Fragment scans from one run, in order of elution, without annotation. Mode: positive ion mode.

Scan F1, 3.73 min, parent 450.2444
450.2442 (100)
447.7341 (8)
447.2369 (19)
425.7191 (4)
425.2257 (5)
277.0972 (4)
202.1076 (7)
177.1136 (5)
166.0914 (6)
161.0674 (4)
155.0673 (5)
144.0783 (7)
133.0852 (10)
89.0611 (15)

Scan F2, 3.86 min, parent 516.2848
516.2841 (100)
513.7805 (9)
513.2714 (8)
385.0528 (6)
202.1063 (4)
177.1136 (4)
144.0759 (5)
133.0873 (9)
89.0606 (10)

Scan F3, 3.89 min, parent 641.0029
602.0215 (29)
601.9744 (4)
385.0461 (5)
334.0647 (7)
333.0613 (100)
129.1003 (12)
120.0801 (7)
110.0721 (5)
86.0993 (6)

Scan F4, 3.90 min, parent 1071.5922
1071.5844 (25)
1017.5735 (19)
619.3184 (17)
520.2596 (17)
373.1902 (57)
300.1188 (17)
260.1055 (100)
243.1331 (16)
215.1397 (18)
187.1431 (27)
149.0724 (21)
129.1030 (24)
104.0527 (36)
86.0986 (17)

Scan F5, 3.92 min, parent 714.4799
373.1917 (18)
260.1044 (49)
215.1380 (19)
187.1435 (31)
186.1226 (18)
149.0748 (21)
136.0752 (42)
129.1019 (100)
104.0532 (27)
102.0560 (20)
86.0981 (48)
84.0823 (38)
84.0461 (18)
70.0672 (15)

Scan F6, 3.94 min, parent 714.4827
373.1881 (19)
260.1056 (43)
215.1372 (20)
187.1431 (36)
149.0739 (21)
136.0757 (46)
129.1020 (100)
120.0813 (20)
110.0713 (35)
104.0528 (26)
102.0561 (31)
86.0975 (64)
84.0823 (34)
84.0457 (26)

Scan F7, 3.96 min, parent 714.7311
661.9080 (21)
373.1895 (17)
260.1061 (50)
215.1386 (21)
187.1430 (33)
149.0729 (18)
136.0746 (31)
129.1024 (100)
120.0797 (18)
110.0715 (17)
104.0534 (38)
86.0982 (26)
84.0827 (27)
84.0457 (19)

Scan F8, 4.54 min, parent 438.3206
438.3212 (61)
339.2376 (24)
338.2315 (100)
299.2064 (8)
298.1997 (56)
195.1372 (19)
123.1162 (6)
102.0914 (5)

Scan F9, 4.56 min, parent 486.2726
486.2706 (100)
428.8529 (6)
202.1044 (8)
135.0652 (11)
134.0596 (5)

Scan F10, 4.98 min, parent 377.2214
377.2188 (100)
375.2038 (10)
331.2162 (10)
303.1455 (4)
202.1082 (7)

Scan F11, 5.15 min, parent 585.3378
585.3356 (37)
558.0175 (28)
372.2278 (7)
371.2198 (14)
217.1275 (11)
216.1228 (100)
184.0763 (6)
176.0924 (6)
159.0674 (11)
123.1181 (22)

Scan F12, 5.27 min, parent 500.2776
264.0722 (12)
263.0679 (100)
209.0591 (13)

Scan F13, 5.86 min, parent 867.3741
455.1679 (11)
454.1723 (27)
453.1671 (100)
437.1948 (11)

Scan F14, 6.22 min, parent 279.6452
228.9787 (16)
216.9765 (20)
198.9675 (34)
190.9636 (25)
184.0727 (100)
180.9584 (16)
172.9495 (15)
154.9401 (25)
149.0173 (15)
136.9323 (26)
125.0010 (23)
112.9907 (18)
104.1085 (40)
86.0986 (13)

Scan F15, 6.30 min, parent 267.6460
240.0993 (28)
216.9743 (25)
198.9664 (27)
190.9613 (45)
184.0733 (100)
180.9549 (28)
172.9514 (44)
154.9410 (55)
136.9314 (70)
130.9990 (16)
124.9993 (63)
118.9209 (18)
98.9841 (18)
86.0978 (23)

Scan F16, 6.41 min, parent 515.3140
515.3142 (5)
478.3294 (7)
460.2519 (14)
459.2485 (100)
313.2729 (24)
146.9815 (18)
104.1076 (48)
86.0981 (7)

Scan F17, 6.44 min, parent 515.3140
515.3138 (4)
460.2510 (14)
459.2482 (100)
313.2734 (29)
184.0716 (4)
146.9818 (23)
104.1076 (42)
86.0982 (7)

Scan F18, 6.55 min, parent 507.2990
507.2954 (10)
505.3452 (7)
505.2829 (5)
504.3424 (15)
475.2088 (5)
447.2733 (9)
446.2724 (39)
445.2689 (100)
184.0725 (12)
146.9811 (9)
104.1073 (41)
86.0976 (7)

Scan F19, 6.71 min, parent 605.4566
605.4573 (100)
587.4470 (11)
342.3075 (14)
303.2289 (21)
184.0723 (13)
169.1005 (12)
157.1014 (12)
155.0856 (13)
145.1006 (15)
131.0848 (16)
119.0860 (14)
107.0857 (12)
93.0709 (12)
81.0714 (15)

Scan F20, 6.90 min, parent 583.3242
558.0095 (10)
421.2732 (4)
342.3059 (11)
341.3040 (51)
317.0637 (6)
267.2681 (9)
184.0732 (47)
173.0197 (5)
155.0101 (100)
98.9843 (9)
85.1030 (4)

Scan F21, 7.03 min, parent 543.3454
543.3477 (5)
506.3600 (6)
488.2823 (16)
487.2796 (100)
341.3040 (20)
146.9813 (18)
104.1076 (43)
86.0978 (7)

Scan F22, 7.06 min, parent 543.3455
488.2830 (20)
487.2803 (100)
341.3052 (24)
184.0724 (4)
146.9811 (17)
104.1074 (37)
86.0989 (7)

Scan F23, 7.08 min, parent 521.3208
341.3053 (5)
185.0759 (4)
184.0726 (100)
125.0001 (5)
104.1076 (21)
86.0979 (4)

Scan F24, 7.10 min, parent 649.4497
649.4500 (93)
647.4072 (6)
185.0768 (6)
184.0723 (100)

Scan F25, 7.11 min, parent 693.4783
693.4745 (100)
511.3598 (5)
312.3067 (5)
311.2950 (30)
185.0749 (5)
184.0730 (96)

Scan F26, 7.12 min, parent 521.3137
506.3600 (5)
341.3045 (6)
184.0726 (100)
124.9999 (6)
104.1075 (24)
86.0979 (4)

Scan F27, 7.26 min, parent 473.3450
473.3439 (100)
184.0734 (16)

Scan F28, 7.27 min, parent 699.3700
697.6495 (9)
696.6503 (11)
440.3453 (35)
439.3418 (100)
395.3146 (5)
341.3102 (6)
312.2978 (13)
311.2937 (50)
184.0725 (42)
111.1178 (4)
99.0457 (9)

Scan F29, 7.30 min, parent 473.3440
473.3444 (100)
387.2213 (6)
184.0729 (12)

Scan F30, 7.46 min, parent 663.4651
663.4678 (100)
477.3560 (1)
341.3040 (1)
185.0737 (1)
184.0727 (20)
86.0970 (1)

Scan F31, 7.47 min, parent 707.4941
707.4939 (61)
186.0794 (5)
185.0774 (12)
184.0727 (100)

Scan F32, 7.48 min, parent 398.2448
398.2450 (100)
184.0722 (3)

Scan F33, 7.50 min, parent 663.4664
663.4665 (100)
660.4584 (3)
519.3800 (2)
478.3683 (3)
477.3557 (7)
341.3049 (3)
185.0773 (3)
184.0724 (48)

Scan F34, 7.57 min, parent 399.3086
399.3077 (100)
337.2014 (1)
217.1065 (1)
184.0744 (2)
175.0105 (1)
169.1002 (1)
131.0856 (1)

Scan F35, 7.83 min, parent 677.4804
677.4838 (100)
491.3661 (3)
341.3028 (2)
311.2903 (3)
185.0781 (3)
184.0727 (55)

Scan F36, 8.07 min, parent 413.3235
413.3240 (100)
184.0737 (10)

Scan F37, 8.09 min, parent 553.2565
553.2571 (100)
550.6248 (2)
420.1984 (2)
419.1823 (8)
359.2388 (2)
339.2244 (2)
184.0735 (3)

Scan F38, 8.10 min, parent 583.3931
583.3959 (100)
581.3043 (3)
558.0222 (10)
519.2673 (9)
455.9924 (3)
184.0718 (5)

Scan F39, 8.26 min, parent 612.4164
612.4144 (100)
184.0729 (5)

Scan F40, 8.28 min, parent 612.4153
612.4144 (100)
184.0749 (2)

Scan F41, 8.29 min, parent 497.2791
497.2798 (100)
495.3395 (5)
442.2202 (6)
441.2147 (25)
184.0726 (5)
158.9657 (4)

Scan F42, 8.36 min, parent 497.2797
497.2782 (100)
442.2157 (10)
441.2150 (18)
371.2616 (8)
301.2114 (4)
184.0691 (8)
158.9627 (8)

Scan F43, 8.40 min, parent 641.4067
641.4076 (100)
639.3962 (22)
639.3280 (2)
638.3957 (2)
311.2952 (4)
184.0718 (2)
146.9803 (3)

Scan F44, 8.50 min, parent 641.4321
641.4310 (100)
639.3928 (14)
638.6063 (1)
638.4253 (1)
505.3317 (1)
447.2909 (1)
354.3282 (1)
311.2932 (1)
184.0717 (2)
175.1317 (2)

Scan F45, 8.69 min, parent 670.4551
670.4564 (100)
668.4345 (3)
667.4248 (6)
311.2903 (3)
283.2669 (2)
184.0699 (3)
81.0326 (2)

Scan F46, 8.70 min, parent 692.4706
692.4681 (12)
312.2971 (7)
311.2929 (100)
184.0718 (6)

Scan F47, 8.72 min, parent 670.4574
670.4566 (100)
668.6130 (1)
668.4191 (1)
667.4406 (1)
505.3321 (2)
447.2919 (1)
283.2614 (1)
184.0718 (3)

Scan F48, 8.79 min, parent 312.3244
312.3241 (100)
88.0753 (14)

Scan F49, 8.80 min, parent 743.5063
743.5022 (48)
703.4650 (11)
605.4859 (4)
602.5179 (14)
601.5189 (42)
185.0751 (6)
184.0721 (100)
164.0084 (9)
120.9669 (4)

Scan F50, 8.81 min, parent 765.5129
765.5173 (22)
763.6104 (4)
762.5978 (7)
627.5356 (7)
626.5154 (6)
625.5186 (13)
577.5198 (5)
185.0744 (9)
184.0721 (100)
164.0092 (4)

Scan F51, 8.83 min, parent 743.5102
743.5026 (32)
703.4651 (7)
605.4887 (5)
602.5183 (12)
601.5179 (37)
185.0754 (6)
184.0721 (100)
164.0074 (5)

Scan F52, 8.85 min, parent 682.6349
682.6313 (71)
679.4308 (4)
660.1044 (4)
399.3639 (14)
398.3592 (47)
313.2946 (5)
312.2958 (33)
311.2934 (100)
184.0723 (6)

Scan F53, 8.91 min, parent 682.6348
682.6328 (47)
679.4330 (9)
399.3667 (11)
398.3599 (37)
312.2951 (20)
311.2917 (100)
184.0703 (4)

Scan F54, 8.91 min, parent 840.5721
840.5708 (25)
839.0641 (13)
838.5577 (22)
837.5458 (9)
781.4966 (17)
778.4688 (11)
777.4677 (7)
661.4761 (9)
658.5043 (8)
657.5047 (17)
654.4774 (9)
653.4749 (9)
184.0718 (100)
146.9804 (9)

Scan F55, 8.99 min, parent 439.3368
439.3379 (100)
184.0710 (4)

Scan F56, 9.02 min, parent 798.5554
796.5434 (15)
781.5519 (4)
780.5526 (8)
738.4715 (6)
737.4724 (13)
614.4837 (6)
613.4781 (14)
185.0753 (4)
184.0719 (100)
146.9807 (6)

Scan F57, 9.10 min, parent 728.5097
728.4998 (100)
670.4485 (10)
669.4921 (8)
669.4423 (32)
668.4955 (18)
585.5199 (12)
546.4510 (9)
545.4484 (27)
544.5032 (13)
524.4746 (7)
523.4690 (21)
184.0711 (37)
164.9897 (6)
146.9805 (52)

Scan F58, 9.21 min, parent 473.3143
418.2571 (7)
417.2527 (24)
363.1934 (4)
362.1940 (23)
361.1901 (100)
306.1281 (9)
305.1273 (59)
249.0650 (19)

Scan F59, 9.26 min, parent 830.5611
830.5607 (100)
828.5422 (9)
776.5938 (9)
772.4928 (35)
771.4891 (66)
652.5963 (12)
649.5016 (10)
648.5012 (32)
647.4960 (83)
626.5215 (8)
625.5145 (16)
184.0707 (91)
146.9805 (68)
86.0975 (8)

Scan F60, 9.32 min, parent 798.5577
798.5575 (7)
796.5334 (5)
780.5478 (4)
745.4728 (10)
621.4778 (16)
612.4610 (4)
185.0735 (6)
184.0708 (100)
146.9804 (9)

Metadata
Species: Mus musculus
Acquired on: impact
Preparation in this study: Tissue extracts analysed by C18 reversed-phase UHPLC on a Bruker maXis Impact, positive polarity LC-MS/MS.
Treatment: GBS colonization
Method: C18 RP-UHPLC positive maXis Impact
Material: uterus
MassIVE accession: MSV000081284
